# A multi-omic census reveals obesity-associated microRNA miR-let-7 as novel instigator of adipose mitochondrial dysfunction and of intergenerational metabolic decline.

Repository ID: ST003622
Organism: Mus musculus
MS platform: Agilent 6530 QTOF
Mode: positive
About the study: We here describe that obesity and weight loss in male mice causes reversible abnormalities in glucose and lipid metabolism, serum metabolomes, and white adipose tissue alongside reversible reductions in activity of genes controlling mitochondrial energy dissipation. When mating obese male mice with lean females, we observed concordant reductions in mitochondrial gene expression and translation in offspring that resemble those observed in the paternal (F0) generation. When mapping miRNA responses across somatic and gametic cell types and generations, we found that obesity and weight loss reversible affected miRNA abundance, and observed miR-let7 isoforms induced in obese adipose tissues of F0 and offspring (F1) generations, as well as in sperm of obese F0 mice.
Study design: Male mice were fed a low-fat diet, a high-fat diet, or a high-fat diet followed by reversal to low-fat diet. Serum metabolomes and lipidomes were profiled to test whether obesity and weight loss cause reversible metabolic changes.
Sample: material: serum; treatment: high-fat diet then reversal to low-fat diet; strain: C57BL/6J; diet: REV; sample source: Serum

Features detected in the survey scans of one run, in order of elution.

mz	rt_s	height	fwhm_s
357.213	77	1.1e3	7
333.178	77	9.9e2	2
274.177	77	9.6e2	2
313.183	77	7.6e2	1
189.087	78	2.1e3	4
120.066	78	1.8e3	12
224.129	78	1.4e3	5
233.049	78	1.0e3	4
314.122	78	1.3e3	3
261.015	78	1.2e3	4
323.004	78	1.2e3	3
265.022	78	1.1e3	4
151.055	78	1.1e3	2
320.965	78	1.0e3	6
263.006	78	8.8e2	1
385.090	78	8.3e2	3
271.035	78	7.8e2	2
222.882	78	7.5e2	2
98.920	78	6.8e2	4
225.033	78	2.3e3	3
172.957	78	1.6e3	7
102.013	78	1.4e3	7
162.046	78	9.3e2	3
196.865	78	8.0e2	3
169.065	79	3.3e3	2
162.013	79	2.0e3	2
318.968	79	1.4e3	6
136.052	79	1.2e3	4
81.520	79	7.1e2	4
158.002	79	2.6e3	7
118.049	79	2.3e3	2
76.040	79	1.9e3	3
90.977	79	1.4e3	5
140.031	79	1.4e3	1
135.001	79	1.0e3	3
198.860	79	7.0e2	2
165.012	79	2.3e3	2
275.160	79	1.9e3	1
158.963	79	1.8e3	4
182.985	79	1.5e3	8
